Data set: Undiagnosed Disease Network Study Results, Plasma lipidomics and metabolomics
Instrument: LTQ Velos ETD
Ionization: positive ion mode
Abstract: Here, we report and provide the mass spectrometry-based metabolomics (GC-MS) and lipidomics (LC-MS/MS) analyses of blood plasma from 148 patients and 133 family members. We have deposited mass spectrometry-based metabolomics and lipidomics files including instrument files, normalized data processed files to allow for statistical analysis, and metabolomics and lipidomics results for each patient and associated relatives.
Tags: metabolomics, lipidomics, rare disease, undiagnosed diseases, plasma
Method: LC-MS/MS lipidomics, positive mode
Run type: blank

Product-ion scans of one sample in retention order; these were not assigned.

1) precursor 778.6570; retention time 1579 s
507.4623  3
521.4200  1
535.4855  1
731.5881  7
743.5620  100
759.9922  2
760.7419  11
761.6211  22
763.1141  1

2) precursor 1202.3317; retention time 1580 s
266.9226  11
281.0520  50
282.0840  21
324.9680  18
326.0681  10
340.9477  38
355.0701  79
356.0244  32
429.0012  100
430.0364  72
503.1271  44
504.0967  51
1184.9474  81
1185.8126  50

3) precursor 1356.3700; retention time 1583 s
149.0446  100
221.0851  69
223.0793  62
225.0415  65
230.0733  54
270.2031  57
281.0511  82
345.7385  51
357.0620  52
377.7681  52
472.7934  67
699.1064  56
802.6420  57
1188.6018  61

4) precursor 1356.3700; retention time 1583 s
341.0090  36
342.9836  43
355.0699  87
356.0746  55
357.1294  67
357.9670  32
359.0278  32
429.0959  63
430.0861  68
430.9480  100
432.0634  51
432.9954  41
505.0738  50
506.0384  29

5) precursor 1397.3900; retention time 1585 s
673.5814  36
879.8018  79
938.7173  33
1008.7274  34
1093.0029  38
1109.9873  98
1124.9518  57
1144.7791  100
1145.9635  77
1238.6221  38
1281.0583  41
1351.3925  33
1352.3524  56
1357.7823  90

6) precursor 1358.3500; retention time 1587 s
113.9257  81
120.1277  86
152.9297  90
153.8640  86
169.0083  78
321.8014  86
420.2358  82
468.2210  82
522.9901  89
546.8071  84
945.6996  89
974.6810  86
1049.0524  86
1243.0929  100

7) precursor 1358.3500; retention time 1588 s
325.3033  48
343.0980  87
355.1889  47
356.1780  71
357.0335  86
358.1211  76
359.0753  56
431.1503  100
432.1700  99
433.1595  93
505.1923  93
506.2371  50
1340.0337  96
1341.0524  99

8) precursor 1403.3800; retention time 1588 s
965.8622  15
1011.6624  15
1066.0054  15
1129.2644  17
1212.6166  15
1233.2861  17
1287.4617  16
1295.0963  14
1297.2268  14
1317.8856  29
1340.9694  20
1342.6196  20
1384.8043  100
1385.9481  83

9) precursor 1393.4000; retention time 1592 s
717.9000  16
1009.4066  12
1064.8973  11
1135.2548  12
1193.9812  12
1249.8904  11
1261.0081  14
1324.7028  15
1333.1611  34
1336.2227  16
1358.2195  12
1362.5675  12
1374.8419  100
1375.9708  63

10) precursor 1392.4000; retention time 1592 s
909.6359  23
1079.7412  18
1124.9658  18
1174.9465  15
1255.6694  24
1297.1782  17
1302.7965  15
1327.0205  41
1328.3657  16
1332.2792  25
1373.0756  23
1373.9495  100
1374.8125  67
1376.9249  21

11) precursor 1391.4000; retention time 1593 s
981.8922  18
1023.0520  16
1055.9391  17
1230.3925  18
1287.2177  20
1288.9333  15
1326.0563  39
1327.5769  20
1331.1118  31
1332.1818  24
1355.9237  15
1361.2073  20
1372.8862  42
1373.8682  100

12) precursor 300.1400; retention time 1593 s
163.0450  21
190.1151  8
197.0210  14
204.1148  9
220.0981  9
238.2514  9
240.2400  39
258.1773  15
265.0648  20
278.2746  20
282.1345  73
283.1515  28
284.0194  7
300.1372  100
